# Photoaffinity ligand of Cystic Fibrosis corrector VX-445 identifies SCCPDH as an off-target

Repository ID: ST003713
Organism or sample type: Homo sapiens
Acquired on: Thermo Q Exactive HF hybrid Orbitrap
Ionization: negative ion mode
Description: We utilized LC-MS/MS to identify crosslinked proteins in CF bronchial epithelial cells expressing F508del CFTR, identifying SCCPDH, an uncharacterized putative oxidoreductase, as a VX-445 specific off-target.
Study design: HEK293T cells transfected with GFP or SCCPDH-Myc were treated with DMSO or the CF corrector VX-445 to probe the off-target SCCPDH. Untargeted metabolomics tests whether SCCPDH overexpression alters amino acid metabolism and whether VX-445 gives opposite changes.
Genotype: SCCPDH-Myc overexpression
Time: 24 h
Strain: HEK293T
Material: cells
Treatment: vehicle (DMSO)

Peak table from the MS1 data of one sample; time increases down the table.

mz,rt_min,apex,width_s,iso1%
186.038,7.40,1.6e5,5,7
317.007,7.40,3.1e4,15,-
217.975,7.40,2.6e4,8,-
285.000,7.41,3.3e4,14,-
182.043,7.41,2.3e4,6,-
254.026,7.41,2.2e4,5,-
202.997,7.41,9.2e4,13,-
217.013,7.41,2.8e4,13,-
243.098,7.41,1.5e5,4,13
115.003,7.41,9.6e4,12,-
216.087,7.41,2.7e4,5,-
260.958,7.42,6.4e4,4,-
334.997,7.42,2.3e4,14,-
96.969,7.43,1.4e5,7,-
187.941,7.43,1.1e5,13,-
191.019,7.43,7.3e4,12,-
112.040,7.43,5.2e4,4,-
220.987,7.43,3.2e4,14,-
138.984,7.43,1.4e5,6,-
235.003,7.43,4.5e4,13,-
267.010,7.43,3.3e4,14,-
229.937,7.43,2.4e4,12,-
232.931,7.44,5.1e4,14,-
190.017,7.44,5.0e4,5,-
399.010,7.44,2.6e4,14,-
432.013,7.45,2.5e4,8,-
347.075,7.45,2.4e4,5,-
153.000,7.45,2.1e4,13,-
303.055,7.45,7.7e4,6,-
321.049,7.45,6.2e4,6,14
219.955,7.45,4.0e4,7,-
252.994,7.45,3.0e4,13,-
138.984,7.45,1.3e5,4,-
110.024,7.45,4.7e4,6,-
188.981,7.45,3.0e4,16,-
240.051,7.46,9.0e4,6,13
364.026,7.46,3.6e4,8,-
462.003,7.46,2.7e4,11,-
410.032,7.47,6.5e4,8,-
374.094,7.47,2.3e4,5,-
343.047,7.48,4.6e4,8,12
440.021,7.48,2.9e4,11,-
663.115,7.48,3.5e4,6,-
194.012,7.52,3.7e4,5,-
290.088,7.55,3.4e4,6,-
211.001,7.57,2.8e4,5,-
229.083,7.60,2.8e4,5,-
164.956,7.63,2.2e4,17,-
174.955,7.63,8.9e4,21,-
146.965,7.65,5.4e4,9,-
132.867,7.66,1.4e5,22,-
160.841,7.66,2.4e4,8,-
162.838,7.66,2.4e4,8,-
136.862,7.69,3.5e4,18,-
455.102,7.69,2.8e4,3,-
387.114,7.70,1.4e5,4,13
341.109,7.70,4.2e4,4,14
213.049,7.72,1.2e5,4,7
230.039,7.72,4.5e4,3,-
377.086,7.72,5.5e4,4,-
381.100,7.72,3.3e4,3,-
203.020,7.73,2.7e4,3,-
487.178,7.73,1.5e5,3,20
135.029,7.73,1.3e5,7,6
404.104,7.73,6.6e4,4,13
433.071,7.73,2.2e4,2,-
265.021,7.73,5.3e4,3,-
481.164,7.73,4.3e4,3,-
285.990,7.73,2.4e4,3,-
116.928,7.74,1.1e5,19,-
291.131,7.74,1.1e5,3,13
331.995,7.74,4.8e4,3,-
336.079,7.75,6.3e4,3,13
432.059,7.75,3.3e4,3,-
243.038,7.75,3.0e4,6,-
491.119,7.75,2.8e4,3,-
164.038,7.75,2.5e4,4,-
314.097,7.76,1.9e5,3,11
488.162,7.76,1.0e5,4,22
101.072,7.76,4.1e4,5,-
201.087,7.76,2.6e4,5,-
100.933,7.77,4.8e4,12,-
292.115,7.77,2.6e4,4,-
84.045,7.77,2.2e4,5,-
491.095,7.77,2.1e4,2,-
346.034,7.77,5.7e4,4,-
147.065,7.77,5.5e4,4,-
228.996,7.77,2.3e4,10,-
348.034,7.77,2.5e4,4,-
109.040,7.78,6.0e4,7,-
252.994,7.78,3.4e4,8,-
353.037,7.78,2.3e4,8,-
399.010,7.78,2.2e4,13,-
146.077,7.79,6.4e4,3,-
359.045,7.79,5.6e4,9,-
353.028,7.79,2.5e4,7,-
302.991,7.79,2.2e4,8,-
452.171,7.79,3.7e4,4,-
349.013,7.79,2.9e4,10,-
331.022,7.79,2.2e4,5,-
231.931,7.80,1.9e5,19,-
266.005,7.80,1.1e5,9,-
369.000,7.80,6.0e4,9,-
188.981,7.80,4.0e4,8,-
528.080,7.80,2.4e4,6,-
110.024,7.80,2.3e4,6,-
463.022,7.80,2.2e4,7,-
381.019,7.80,2.4e4,7,-
390.870,7.80,2.3e4,10,-
115.003,7.80,7.2e4,9,-
146.482,7.80,2.8e4,5,-
481.013,7.80,2.2e4,10,-
147.042,7.81,1.2e5,6,-
168.027,7.81,7.6e4,11,-
331.046,7.81,6.4e4,7,-
153.000,7.81,4.4e4,10,-
317.006,7.81,3.6e4,8,-
120.993,7.81,2.2e4,6,-
293.099,7.81,1.5e5,5,-
202.997,7.81,7.0e4,9,-
94.995,7.81,5.8e4,9,-
129.018,7.81,5.6e4,6,-
183.970,7.81,5.1e4,6,-
185.006,7.81,5.0e4,9,-
111.008,7.81,2.7e4,3,-
85.029,7.81,2.6e4,4,-
483.009,7.81,2.2e4,6,-
118.050,7.82,1.6e5,5,-
347.018,7.82,1.2e5,6,-
170.990,7.82,1.1e5,9,-
134.017,7.82,5.5e4,7,-
214.033,7.82,4.8e4,11,-
235.003,7.82,4.5e4,9,-
371.000,7.82,3.4e4,5,-
331.055,7.82,3.4e4,6,-
449.006,7.82,3.1e4,4,-
211.005,7.82,2.6e4,5,-
478.099,7.82,2.1e4,6,-
78.959,7.82,1.6e5,9,-
245.971,7.82,8.7e4,7,-
187.941,7.82,5.4e4,17,-
367.003,7.82,3.0e4,7,-
299.016,7.82,2.9e4,11,-
351.014,7.82,2.7e4,4,-
513.019,7.82,2.5e4,4,-
346.055,7.82,2.2e4,7,-
420.199,7.83,5.7e4,4,25
285.000,7.83,4.8e4,8,-
287.987,7.83,2.9e4,9,-
217.012,7.83,2.4e4,7,-
346.010,7.83,6.9e4,7,-
338.026,7.83,5.5e4,10,-
349.018,7.83,5.1e4,6,-
145.610,7.83,3.3e4,6,-
334.997,7.83,2.7e4,9,-
240.051,7.83,2.7e4,6,-
192.022,7.83,2.5e4,9,-
129.031,7.83,2.2e4,4,-
484.116,7.84,5.6e4,7,-
220.987,7.84,4.0e4,9,-
538.035,7.84,2.8e4,5,-
249.019,7.84,2.5e4,6,-
267.010,7.84,3.9e4,7,-
435.039,7.84,3.8e4,8,-
431.015,7.84,2.2e4,9,-
244.022,7.84,6.8e4,7,-
516.053,7.85,3.2e4,4,-
515.045,7.85,2.5e4,4,-
286.974,7.85,9.5e4,9,14
343.995,7.85,4.9e4,2,-
74.025,7.85,3.5e4,7,-
316.044,7.86,6.2e4,6,-
506.098,7.86,4.0e4,7,-
414.078,7.86,7.7e4,4,-
136.862,7.86,2.2e4,1,-
146.042,7.87,7.0e4,3,-
146.064,7.87,4.2e4,1,-
232.931,7.88,2.7e4,17,-
436.060,7.88,2.6e4,4,-
112.985,7.89,2.3e5,3,-
415.041,7.89,2.2e4,4,-
131.045,7.90,7.9e4,1,-
437.023,7.90,2.4e4,12,-
231.023,7.91,2.9e4,5,-
236.015,7.92,2.9e4,13,-
963.486,7.92,2.1e4,6,97
403.149,7.93,4.6e4,5,16
78.959,7.94,6.9e4,1,-
106.040,7.95,8.7e4,1,-
217.083,7.95,3.7e4,5,-
242.080,7.96,1.6e5,5,9
138.984,7.96,7.3e4,7,-
113.035,7.96,4.1e4,5,-
370.088,7.96,3.0e4,6,-
354.072,7.96,2.2e4,6,-
213.017,7.96,2.8e4,7,-
199.033,7.98,2.9e4,5,-
91.030,7.99,2.5e4,78,-
195.008,8.00,1.1e5,5,-
96.970,8.00,1.3e5,17,-
